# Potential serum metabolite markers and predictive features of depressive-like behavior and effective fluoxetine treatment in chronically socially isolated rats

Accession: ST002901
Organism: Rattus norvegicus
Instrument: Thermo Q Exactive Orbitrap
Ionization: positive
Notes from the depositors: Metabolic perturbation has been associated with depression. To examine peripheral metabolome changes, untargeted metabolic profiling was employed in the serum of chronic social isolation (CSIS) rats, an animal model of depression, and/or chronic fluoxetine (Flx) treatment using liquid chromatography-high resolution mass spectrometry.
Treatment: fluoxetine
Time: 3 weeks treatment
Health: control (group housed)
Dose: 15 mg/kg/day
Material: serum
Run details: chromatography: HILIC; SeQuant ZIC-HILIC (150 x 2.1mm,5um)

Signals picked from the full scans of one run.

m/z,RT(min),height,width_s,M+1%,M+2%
119.118,15.92,1.1e5,13,-,-
110.060,15.92,8.4e4,112,-,-
144.113,15.92,7.3e4,20,-,-
211.116,15.92,6.1e4,33,-,-
146.060,15.92,4.1e4,251,-,-
240.101,15.92,2.4e4,30,-,-
238.067,15.92,2.2e4,20,-,-
101.073,15.92,2.1e4,92,-,-
270.016,15.92,2.1e4,26,-,-
277.200,15.92,2.0e4,13,-,-
156.076,15.97,1.2e6,10,-,-
64.016,15.97,9.2e5,40,-,-
214.056,15.97,1.0e5,13,-,-
208.180,15.97,1.0e5,13,-,-
89.071,15.97,5.7e4,202,-,-
100.072,15.97,4.4e4,43,-,-
124.082,15.97,2.4e4,26,-,-
123.091,15.97,2.0e4,116,-,-
210.112,15.97,2.0e4,20,-,-
152.107,15.97,1.9e4,53,-,-
133.063,16.03,2.3e4,49,-,-
151.086,16.03,2.1e4,36,-,-
113.059,16.03,1.9e4,26,-,-
93.045,16.14,6.9e5,13,-,-
111.068,16.14,3.1e5,16,-,-
82.052,16.14,1.9e5,16,-,-
157.097,16.14,1.7e5,16,-,-
165.095,16.14,1.6e5,20,-,-
138.066,16.14,1.2e5,16,-,-
224.051,16.14,8.6e4,16,-,-
118.065,16.14,8.6e4,72,-,-
139.086,16.14,8.5e4,20,-,-
134.071,16.14,7.9e4,16,-,-
84.066,16.14,6.6e4,53,-,-
196.105,16.14,6.1e4,20,-,-
107.060,16.14,5.8e4,20,-,-
106.052,16.14,5.3e4,248,-,-
159.112,16.14,4.5e4,49,-,-
121.039,16.14,3.4e4,33,-,-
151.031,16.14,1.9e4,52,-,-
164.084,16.19,1.3e6,16,-,-
187.069,16.19,8.6e5,13,-,-
156.070,16.19,7.6e5,16,-,-
83.058,16.19,5.7e5,36,-,-
156.071,16.19,5.7e5,13,-,-
164.090,16.19,5.7e5,16,-,-
117.076,16.19,3.8e5,13,-,-
200.040,16.19,3.7e5,26,6,-
111.055,16.19,3.2e5,20,-,-
333.127,16.19,2.5e5,16,-,-
156.085,16.19,2.4e5,16,-,-
112.087,16.19,2.0e5,16,-,-
117.082,16.19,1.7e5,16,-,-
218.149,16.19,1.4e5,13,-,-
342.138,16.19,1.4e5,13,-,-
167.092,16.19,1.2e5,20,-,-
256.001,16.19,1.1e5,20,-,-
120.095,16.19,9.8e4,13,-,-
139.050,16.19,9.1e4,16,-,-
83.068,16.19,7.7e4,16,-,-
141.102,16.19,6.4e4,20,-,-
333.115,16.19,6.3e4,13,-,-
265.012,16.19,4.5e4,16,-,-
387.046,16.19,4.4e4,13,-,-
179.055,16.19,4.2e4,10,-,-
163.087,16.19,4.0e4,13,-,-
386.101,16.19,3.7e4,13,-,-
388.341,16.19,2.8e4,161,-,-
216.014,16.19,2.4e4,13,-,-
150.091,16.19,2.2e4,59,-,-
225.196,16.19,2.1e4,59,-,-
377.091,16.24,6.7e4,16,-,-
136.087,16.24,3.9e4,20,-,-
279.154,16.24,3.5e4,20,-,-
156.101,16.24,3.1e4,158,-,-
105.070,16.24,2.9e4,26,-,-
64.016,16.30,1.3e6,43,-,-
144.982,16.30,1.2e6,20,-,-
184.985,16.30,2.9e5,13,-,-
181.988,16.30,2.5e5,13,-,-
110.020,16.30,2.4e5,13,-,-
132.077,16.30,1.9e5,13,-,-
199.001,16.30,1.4e5,13,-,-
226.012,16.30,1.3e5,13,-,-
181.014,16.30,1.2e5,29,-,-
186.981,16.30,1.0e5,20,-,-
130.050,16.30,9.9e4,13,-,-
141.958,16.30,9.5e4,13,-,-
200.996,16.30,6.9e4,23,-,-
277.982,16.30,2.8e4,20,-,-
262.139,16.35,1.0e5,16,-,-
84.081,16.41,9.9e5,26,-,-
88.075,16.41,8.8e5,20,-,-
90.055,16.41,7.8e5,26,-,-
144.102,16.41,4.8e5,16,8,-
116.107,16.41,2.0e5,16,-,-
143.118,16.41,1.0e5,20,-,-
318.201,16.41,7.6e4,10,-,-
98.096,16.41,7.3e4,13,-,-
260.171,16.41,6.5e4,26,-,-
